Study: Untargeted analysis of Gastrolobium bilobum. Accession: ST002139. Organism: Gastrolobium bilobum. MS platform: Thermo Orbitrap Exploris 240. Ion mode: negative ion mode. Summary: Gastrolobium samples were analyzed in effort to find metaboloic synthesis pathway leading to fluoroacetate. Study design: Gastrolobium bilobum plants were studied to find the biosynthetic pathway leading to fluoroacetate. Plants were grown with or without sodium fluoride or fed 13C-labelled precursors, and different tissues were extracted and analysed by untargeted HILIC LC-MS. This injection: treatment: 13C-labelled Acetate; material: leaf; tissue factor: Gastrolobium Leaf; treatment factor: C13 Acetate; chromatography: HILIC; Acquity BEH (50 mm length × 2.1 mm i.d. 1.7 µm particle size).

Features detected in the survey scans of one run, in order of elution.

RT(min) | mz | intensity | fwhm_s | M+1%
2.48 | 192.8904 | 5.5e4 | 2 | -
2.48 | 189.8891 | 4.9e4 | 2 | -
2.49 | 225.8973 | 1.7e5 | 1 | -
2.49 | 175.9687 | 1.1e5 | 1 | -
2.49 | 275.8798 | 9.9e4 | 1 | -
2.49 | 450.8390 | 8.9e4 | 1 | -
2.49 | 257.9135 | 6.4e4 | 1 | -
2.49 | 159.8938 | 5.8e4 | 2 | -
2.49 | 337.8614 | 5.5e4 | 4 | -
2.49 | 353.8489 | 5.0e4 | 1 | -
2.49 | 206.9727 | 7.5e4 | 2 | -
2.49 | 288.9364 | 7.1e4 | 1 | -
2.49 | 100.9051 | 6.4e4 | 1 | -
2.49 | 102.9488 | 1.7e5 | 5 | -
2.49 | 187.8610 | 1.6e5 | 3 | -
2.49 | 160.8420 | 1.1e5 | 2 | -
2.49 | 189.8580 | 1.1e5 | 1 | -
2.49 | 162.8391 | 8.8e4 | 6 | -
2.49 | 142.8967 | 7.1e4 | 1 | -
2.49 | 310.8653 | 9.3e4 | 1 | -
2.50 | 161.0456 | 5.1e4 | 3 | -
2.50 | 232.9317 | 3.9e5 | 1 | 16
2.50 | 96.9596 | 3.9e5 | 1 | -
2.50 | 112.9372 | 1.4e5 | 1 | -
2.50 | 210.9403 | 1.2e5 | 2 | -
2.50 | 196.8563 | 8.3e4 | 1 | -
2.50 | 288.9872 | 7.6e4 | 1 | -
2.50 | 289.0235 | 3.4e5 | 1 | -
2.50 | 176.9169 | 3.4e5 | 1 | -
2.50 | 187.9417 | 3.4e5 | 1 | -
2.50 | 346.8142 | 3.2e5 | 1 | -
2.50 | 314.8644 | 2.9e5 | 1 | -
2.50 | 237.8881 | 2.4e5 | 1 | -
2.50 | 98.9643 | 1.8e5 | 1 | -
2.50 | 314.8768 | 1.7e5 | 1 | -
2.50 | 198.9190 | 1.6e5 | 1 | -
2.50 | 97.9595 | 1.6e5 | 1 | -
2.50 | 229.9371 | 1.6e5 | 1 | -
2.50 | 198.9275 | 1.2e5 | 1 | -
2.50 | 262.9024 | 1.1e5 | 1 | -
2.50 | 260.9496 | 8.8e4 | 1 | -
2.50 | 164.9351 | 7.9e4 | 1 | -
2.50 | 434.8140 | 6.6e4 | 1 | -
2.50 | 216.9094 | 2.4e5 | 1 | -
2.50 | 254.8944 | 2.3e5 | 1 | -
2.50 | 348.8109 | 5.3e4 | 1 | -
2.51 | 191.0197 | 2.3e5 | 1 | -
2.51 | 346.9784 | 1.6e5 | 2 | -
2.51 | 294.8523 | 1.1e5 | 1 | -
2.51 | 233.9300 | 8.4e4 | 1 | -
2.51 | 318.8270 | 4.6e5 | 1 | -
2.51 | 317.8280 | 4.4e5 | 1 | -
2.51 | 314.8290 | 3.9e5 | 0 | -
2.51 | 319.8284 | 2.6e5 | 0 | -
2.51 | 322.8302 | 2.3e5 | 1 | -
2.51 | 196.8848 | 2.1e5 | 2 | -
2.51 | 240.8495 | 1.1e5 | 1 | -
2.51 | 242.8503 | 1.1e5 | 1 | -
2.51 | 138.8601 | 8.1e4 | 4 | -
2.51 | 220.9624 | 6.5e4 | 3 | -
2.51 | 200.9864 | 6.2e4 | 1 | -
2.51 | 218.9653 | 1.9e5 | 1 | -
2.51 | 270.8289 | 5.4e4 | 2 | -
2.51 | 100.9047 | 6.5e4 | 1 | -
2.52 | 160.8420 | 1.7e5 | 9 | -
2.52 | 93.0079 | 4.9e5 | 3 | -
2.52 | 162.8391 | 1.6e5 | 10 | -
2.52 | 214.8799 | 1.4e5 | 2 | -
2.52 | 264.8725 | 1.1e5 | 1 | -
2.52 | 342.8153 | 6.4e4 | 2 | -
2.52 | 187.8610 | 2.8e5 | 4 | -
2.52 | 189.8581 | 1.8e5 | 4 | -
2.52 | 199.8868 | 2.2e5 | 9 | -
2.53 | 272.9589 | 1.0e5 | 3 | -
2.53 | 100.9049 | 6.9e4 | 1 | -
2.53 | 234.8323 | 6.1e4 | 2 | -
2.53 | 224.9087 | 1.8e5 | 4 | -
2.53 | 188.8877 | 7.4e4 | 3 | -
2.53 | 161.8846 | 7.0e4 | 2 | -
2.53 | 163.9288 | 1.2e5 | 7 | -
2.53 | 159.8868 | 9.0e4 | 6 | -
2.53 | 354.8913 | 6.9e4 | 3 | -
2.53 | 304.9087 | 4.1e5 | 3 | 25
2.53 | 153.9000 | 1.4e5 | 7 | -
2.53 | 80.0016 | 5.4e4 | 2 | -
2.54 | 93.0078 | 4.0e5 | 1 | -
2.54 | 353.8488 | 1.0e5 | 1 | -
2.54 | 164.8362 | 5.7e4 | 13 | -
2.54 | 296.8773 | 5.4e4 | 5 | -
2.54 | 207.9186 | 5.8e5 | 15 | -
2.54 | 294.8801 | 1.3e5 | 2 | -
2.54 | 434.8669 | 6.1e4 | 1 | -
2.54 | 335.8910 | 6.0e4 | 10 | -
2.54 | 100.9047 | 5.5e4 | 1 | -
2.54 | 155.8742 | 5.9e4 | 9 | -
2.54 | 340.8358 | 8.6e4 | 3 | -
2.55 | 336.8588 | 6.0e5 | 32 | -
2.55 | 188.9330 | 1.7e5 | 7 | -
2.55 | 182.9778 | 1.3e5 | 7 | -
2.55 | 228.9791 | 7.1e4 | 2 | -
